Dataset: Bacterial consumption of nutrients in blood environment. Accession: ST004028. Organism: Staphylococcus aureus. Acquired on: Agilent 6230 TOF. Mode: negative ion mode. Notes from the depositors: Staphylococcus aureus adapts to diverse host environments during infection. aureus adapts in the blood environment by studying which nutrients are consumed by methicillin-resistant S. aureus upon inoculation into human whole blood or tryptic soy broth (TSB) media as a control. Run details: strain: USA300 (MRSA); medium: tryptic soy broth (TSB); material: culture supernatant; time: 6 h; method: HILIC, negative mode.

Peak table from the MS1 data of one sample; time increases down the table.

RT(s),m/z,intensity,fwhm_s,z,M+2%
63,167.835,2.9e4,8,-,-
63,92.927,2.8e4,13,-,-
63,171.831,2.5e4,9,-,-
63,173.840,2.4e4,8,-,-
64,294.164,2.5e4,5,-,-
64,193.085,2.1e4,4,-,-
64,201.801,1.9e4,12,-,-
64,327.154,1.2e4,6,-,-
65,577.120,4.3e4,4,-,-
65,137.023,3.8e4,4,-,-
65,93.033,2.8e4,5,-,-
65,405.164,2.4e4,4,-,-
65,163.038,2.4e4,7,-,-
65,383.139,2.2e4,3,-,-
65,199.016,1.0e4,9,-,-
66,607.132,4.2e4,5,1,-
66,121.028,3.3e4,4,-,-
66,369.120,2.5e4,6,-,-
66,351.141,2.3e4,6,-,-
66,234.073,1.9e4,4,-,-
66,140.931,1.4e4,30,-,-
66,363.025,1.0e4,12,-,-
67,288.105,5.1e4,10,-,-
67,188.034,4.8e4,5,-,-
67,189.074,4.6e4,9,-,-
67,151.038,4.2e4,5,-,-
67,186.075,4.0e4,5,-,-
67,637.143,3.3e4,4,1,-
67,204.061,3.3e4,4,-,-
67,171.062,1.2e4,7,-,-
67,423.131,9.8e3,7,-,-
67,425.120,9.2e3,10,-,-
68,252.050,3.1e4,5,-,-
68,339.090,2.4e4,4,-,-
68,365.203,1.8e4,5,-,-
68,308.079,1.6e4,5,-,-
68,486.197,1.6e4,4,-,-
68,243.023,1.4e4,11,-,-
68,552.196,1.4e4,4,-,-
68,388.138,1.3e4,7,-,-
